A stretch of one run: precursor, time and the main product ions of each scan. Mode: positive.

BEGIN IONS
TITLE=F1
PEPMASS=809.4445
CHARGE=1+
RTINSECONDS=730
270.9850 16
273.1792 5
299.1956 6
329.0279 9
555.2186 100
581.2341 55
809.4411 84
END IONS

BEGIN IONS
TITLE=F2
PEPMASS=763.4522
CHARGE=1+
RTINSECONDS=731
195.0016 4
198.9725 5
230.9917 8
249.0020 7
285.2406 8
307.2213 4
325.2336 48
326.2366 28
327.2398 14
535.4304 86
536.4341 40
537.4366 100
553.2399 4
END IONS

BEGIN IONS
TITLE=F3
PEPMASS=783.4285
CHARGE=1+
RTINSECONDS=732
270.9849 12
273.1793 10
329.0263 5
555.2188 100
556.2220 28
557.2196 8
783.4264 49
END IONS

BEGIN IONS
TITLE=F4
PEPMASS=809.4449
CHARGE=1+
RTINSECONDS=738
270.9850 16
273.1790 5
299.1922 8
329.0271 10
555.2178 100
556.2172 6
581.2338 62
582.2356 4
809.4404 75
END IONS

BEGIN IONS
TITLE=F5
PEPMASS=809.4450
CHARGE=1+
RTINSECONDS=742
270.9849 17
273.1788 6
299.1927 7
329.0257 12
555.2178 94
556.2218 5
581.2339 61
809.4405 100
END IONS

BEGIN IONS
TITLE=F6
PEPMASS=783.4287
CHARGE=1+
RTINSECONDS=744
270.9847 10
273.1792 9
329.0266 5
555.2181 100
556.2211 23
783.4254 47
END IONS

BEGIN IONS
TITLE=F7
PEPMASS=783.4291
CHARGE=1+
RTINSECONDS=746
270.9847 10
273.1789 9
329.0270 5
555.2184 100
556.2216 22
783.4259 49
END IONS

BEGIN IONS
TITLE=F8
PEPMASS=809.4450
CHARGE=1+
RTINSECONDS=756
54.9062 4
270.9847 13
273.1795 6
299.1946 11
329.0251 5
555.2180 100
581.2336 67
583.2433 5
809.4415 88
END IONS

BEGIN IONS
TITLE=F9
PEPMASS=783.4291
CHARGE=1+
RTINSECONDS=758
270.9843 10
273.1789 9
329.0261 5
555.2183 100
556.2220 18
783.4256 50
END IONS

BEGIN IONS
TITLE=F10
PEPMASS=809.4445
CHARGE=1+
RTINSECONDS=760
270.9841 16
273.1784 8
299.1933 6
329.0244 11
555.2182 100
581.2329 66
809.4401 76
END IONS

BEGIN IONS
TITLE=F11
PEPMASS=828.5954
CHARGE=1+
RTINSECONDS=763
206.7982 1
224.7605 1
250.3056 1
400.3166 12
404.2572 1
494.3042 3
507.0891 2
650.2874 1
755.4138 1
828.5917 100
END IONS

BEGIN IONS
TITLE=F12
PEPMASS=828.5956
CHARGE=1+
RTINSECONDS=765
52.9084 2
103.0440 2
103.9470 2
110.0750 2
149.9879 3
152.0430 2
173.9175 2
174.7915 2
205.1348 2
239.0303 3
290.2590 2
400.3185 12
494.3046 5
735.5240 4
828.5903 100
END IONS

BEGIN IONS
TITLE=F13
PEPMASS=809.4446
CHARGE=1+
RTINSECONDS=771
270.9847 23
273.1784 9
288.9950 4
299.1940 12
329.0267 11
555.2181 100
556.2202 5
581.2333 84
582.2370 9
809.4406 77
END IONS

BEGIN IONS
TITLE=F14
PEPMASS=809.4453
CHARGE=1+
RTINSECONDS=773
270.9842 21
273.1799 9
299.1940 13
329.0262 12
555.2184 100
581.2340 83
809.4410 85
END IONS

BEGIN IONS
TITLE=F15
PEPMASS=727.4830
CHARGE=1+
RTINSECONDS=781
727.4803 100
END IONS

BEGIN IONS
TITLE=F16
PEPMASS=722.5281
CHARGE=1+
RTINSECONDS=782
397.2698 8
398.2751 9
467.2335 21
537.3102 100
607.3845 27
END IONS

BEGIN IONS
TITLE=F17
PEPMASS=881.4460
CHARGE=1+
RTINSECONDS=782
270.9846 30
321.1792 18
323.1939 17
329.0270 18
603.2176 100
605.2344 76
881.4404 75
END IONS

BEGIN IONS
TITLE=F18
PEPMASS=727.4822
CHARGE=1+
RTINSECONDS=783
727.4794 100
END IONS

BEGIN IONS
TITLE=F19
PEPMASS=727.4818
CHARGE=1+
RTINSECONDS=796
727.4794 100
END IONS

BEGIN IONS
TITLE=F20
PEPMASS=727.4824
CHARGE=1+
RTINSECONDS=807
727.4799 100
727.6396 3
END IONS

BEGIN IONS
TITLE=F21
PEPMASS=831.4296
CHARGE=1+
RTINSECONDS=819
270.9846 22
273.1785 10
321.1785 11
329.0259 13
555.2178 100
556.2188 6
603.2174 66
604.2184 6
831.4249 65
END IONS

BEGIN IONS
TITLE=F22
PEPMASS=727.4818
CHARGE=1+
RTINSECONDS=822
641.3680 1
727.4789 100
END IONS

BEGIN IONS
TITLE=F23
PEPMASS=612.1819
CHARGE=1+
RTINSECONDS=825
91.0567 39
167.0546 28
221.0831 10
239.0938 49
240.0941 14
241.0911 21
285.0077 18
287.0074 14
299.0602 34
300.0607 15
301.0578 30
303.0189 11
305.0168 10
355.0681 57
356.0692 37
357.0663 100
375.0766 15
420.9915 18
END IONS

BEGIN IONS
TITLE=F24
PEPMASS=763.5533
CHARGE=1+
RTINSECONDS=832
59.0599 100
138.0567 6
195.0027 14
198.9733 35
263.1223 5
325.2316 6
454.4814 5
530.0145 5
537.4372 8
546.4919 5
567.5234 5
606.7025 5
608.0754 5
617.2396 6
637.4172 12
708.2084 5
END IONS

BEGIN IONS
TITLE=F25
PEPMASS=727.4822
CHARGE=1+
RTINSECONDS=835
641.3712 1
727.4792 100
END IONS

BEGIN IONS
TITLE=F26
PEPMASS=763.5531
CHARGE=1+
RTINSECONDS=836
59.0599 45
176.9915 7
195.0018 52
198.9734 100
216.9830 13
285.2403 13
286.2421 6
299.1939 7
325.2335 36
326.2376 19
327.2393 10
435.1846 6
487.2353 9
509.2160 8
535.4308 62
536.4335 25
537.4371 64
553.2291 5
END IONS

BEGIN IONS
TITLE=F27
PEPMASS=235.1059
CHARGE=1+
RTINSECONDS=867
111.0532 16
151.0385 53
175.0746 3
175.1113 3
179.1062 2
207.1007 3
211.9268 3
217.0853 3
217.1217 5
235.1050 100
END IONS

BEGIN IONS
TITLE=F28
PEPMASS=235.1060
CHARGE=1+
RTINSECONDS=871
111.0531 17
147.0807 2
151.0385 46
161.0961 2
175.0749 4
175.1109 4
189.0909 3
217.0867 3
217.1231 3
235.1067 100
END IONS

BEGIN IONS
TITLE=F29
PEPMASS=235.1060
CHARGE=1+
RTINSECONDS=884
111.0531 15
147.0807 2
151.0385 45
161.0954 2
175.0755 2
175.1104 3
179.1064 3
189.0909 2
189.1262 4
207.1008 2
211.9277 2
217.1215 4
217.1589 2
235.1061 100
END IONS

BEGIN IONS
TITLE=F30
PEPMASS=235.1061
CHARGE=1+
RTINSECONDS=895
111.0531 15
151.0383 47
161.0604 2
161.0961 2
175.0744 3
175.1121 2
189.0919 2
189.1280 3
193.0863 2
217.0858 2
217.1215 5
235.1069 100
END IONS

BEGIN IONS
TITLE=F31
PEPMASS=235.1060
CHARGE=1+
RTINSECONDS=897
111.0532 18
147.1167 2
151.0385 49
161.0958 2
175.0754 3
175.1116 3
179.1062 2
189.0904 3
189.1271 4
203.0698 2
207.0540 2
217.0855 3
217.1209 5
235.1060 100
END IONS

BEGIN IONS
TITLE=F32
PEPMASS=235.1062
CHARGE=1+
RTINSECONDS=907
111.0531 18
151.0384 45
161.0960 3
171.1179 2
175.0757 5
175.1120 3
179.1068 5
189.0907 3
189.1270 4
193.1213 3
203.0700 3
207.1008 2
217.0854 3
217.1202 5
235.1063 100
END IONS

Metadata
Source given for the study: environmental samples
MS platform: LTQ Orbitrap Elite
Sample: method: LC-MS/MS positive mode, LTQ Orbitrap Elite; material: seawater or river water; extract: PPL solid-phase extraction; setting: pier ocean water; latitude and longitude as deposited: 32.87 N, 117.26 W
Data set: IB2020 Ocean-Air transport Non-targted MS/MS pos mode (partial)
